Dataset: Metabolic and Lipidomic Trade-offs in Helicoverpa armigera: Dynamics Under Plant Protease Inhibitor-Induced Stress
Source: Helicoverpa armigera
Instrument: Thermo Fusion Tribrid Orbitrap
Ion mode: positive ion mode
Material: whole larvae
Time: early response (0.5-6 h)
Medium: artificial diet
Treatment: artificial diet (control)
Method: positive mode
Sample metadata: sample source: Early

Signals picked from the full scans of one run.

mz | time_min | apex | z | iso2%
537.392 | 6.58 | 2.3e5 | 1 | -
424.897 | 6.58 | 8.5e4 | - | -
553.366 | 6.58 | 5.2e4 | 1 | -
559.448 | 6.58 | 3.8e4 | - | -
565.365 | 6.61 | 7.9e5 | 1 | 5
543.383 | 6.61 | 2.4e5 | 1 | -
413.320 | 6.61 | 7.7e4 | - | -
581.339 | 6.61 | 6.6e4 | 1 | -
350.303 | 6.61 | 4.4e4 | - | -
526.411 | 6.61 | 3.9e4 | - | -
328.321 | 6.64 | 2.7e5 | 1 | -
566.889 | 6.64 | 9.0e4 | - | -
325.310 | 6.64 | 8.9e4 | 1 | -
492.884 | 6.64 | 5.9e4 | - | -
654.332 | 6.64 | 4.9e4 | 1 | -
624.848 | 6.64 | 4.7e4 | - | -
637.306 | 6.64 | 4.4e4 | - | -
334.310 | 6.67 | 9.8e4 | 1 | -
556.860 | 6.67 | 5.5e4 | - | -
560.872 | 6.67 | 4.6e4 | - | -
356.909 | 6.67 | 4.4e4 | - | -
293.248 | 6.67 | 4.4e4 | - | -
692.835 | 6.67 | 4.0e4 | - | -
565.293 | 6.76 | 9.3e4 | 1 | -
549.319 | 6.80 | 4.3e5 | 1 | 6
571.375 | 6.80 | 9.8e4 | 1 | -
685.466 | 6.83 | 2.6e5 | 1 | -
647.258 | 6.83 | 9.0e4 | 1 | -
495.366 | 6.83 | 8.8e4 | - | -
572.395 | 6.83 | 8.6e4 | - | -
579.271 | 6.83 | 8.0e4 | - | -
715.246 | 6.83 | 4.2e4 | - | -
836.542 | 6.86 | 9.3e5 | 1 | -
415.342 | 6.86 | 7.1e5 | 1 | -
450.379 | 6.86 | 6.0e5 | 1 | -
689.497 | 6.86 | 4.9e5 | 1 | 9
680.510 | 6.86 | 4.3e5 | 1 | -
834.526 | 6.86 | 4.0e5 | - | -
687.481 | 6.86 | 3.9e5 | - | -
523.361 | 6.86 | 3.1e5 | 1 | -
471.308 | 6.86 | 3.0e5 | 1 | -
433.352 | 6.86 | 2.7e5 | 1 | -
518.405 | 6.86 | 2.0e5 | 1 | -
521.382 | 6.86 | 1.6e5 | - | -
511.283 | 6.86 | 1.5e5 | 1 | -
852.537 | 6.86 | 1.0e5 | 1 | -
226.952 | 6.86 | 8.7e4 | - | -
828.563 | 6.86 | 7.8e4 | 1 | -
642.302 | 6.86 | 7.4e4 | - | -
657.409 | 6.86 | 6.4e4 | - | -
735.418 | 6.86 | 6.1e4 | - | -
647.450 | 6.86 | 5.7e4 | - | -
904.529 | 6.86 | 5.7e4 | - | -
678.495 | 6.86 | 5.5e4 | 1 | -
1004.704 | 6.86 | 5.4e4 | - | -
636.520 | 6.86 | 5.2e4 | - | -
635.487 | 6.86 | 4.9e4 | 1 | -
595.494 | 6.86 | 4.8e4 | - | -
703.477 | 6.86 | 4.8e4 | - | -
757.485 | 6.86 | 4.7e4 | - | -
678.471 | 6.86 | 4.4e4 | - | -
705.492 | 6.86 | 4.3e4 | - | -
679.476 | 6.86 | 3.8e4 | - | -
613.444 | 6.89 | 1.1e6 | 1 | -
682.526 | 6.89 | 8.6e5 | 1 | -
573.452 | 6.89 | 6.9e5 | 1 | 5
549.377 | 6.89 | 6.0e5 | 1 | 8
544.421 | 6.89 | 4.0e5 | 1 | -
923.506 | 6.89 | 4.0e5 | 1 | -
591.462 | 6.89 | 4.0e5 | 1 | -
635.426 | 6.89 | 3.3e5 | 1 | -
523.322 | 6.89 | 2.9e5 | 1 | -
284.295 | 6.89 | 2.0e5 | 1 | -
571.359 | 6.89 | 2.0e5 | - | -
772.514 | 6.89 | 1.8e5 | 1 | -
685.516 | 6.89 | 1.7e5 | 1 | -
940.532 | 6.89 | 1.6e5 | 1 | 16
626.501 | 6.89 | 1.4e5 | 1 | -
723.553 | 6.89 | 1.2e5 | 1 | -
545.343 | 6.89 | 1.2e5 | - | -
770.498 | 6.89 | 1.1e5 | - | -
945.487 | 6.89 | 1.1e5 | 1 | -
628.515 | 6.89 | 1.0e5 | - | -
516.426 | 6.89 | 9.9e4 | 1 | -
794.495 | 6.89 | 9.6e4 | 1 | -
727.525 | 6.89 | 9.5e4 | 1 | -
396.347 | 6.89 | 9.4e4 | - | -
365.105 | 6.89 | 8.7e4 | - | -
967.470 | 6.89 | 8.4e4 | 1 | -
440.311 | 6.89 | 8.2e4 | - | -
642.494 | 6.89 | 7.7e4 | 1 | -
637.444 | 6.89 | 6.3e4 | 1 | -
339.154 | 6.89 | 5.9e4 | - | -
750.589 | 6.89 | 5.8e4 | - | -
810.527 | 6.89 | 5.2e4 | - | -
755.545 | 6.89 | 5.0e4 | - | -
622.467 | 6.89 | 4.7e4 | - | -
653.438 | 6.89 | 4.5e4 | - | -
792.480 | 6.89 | 4.4e4 | - | -
509.384 | 6.89 | 4.4e4 | - | -
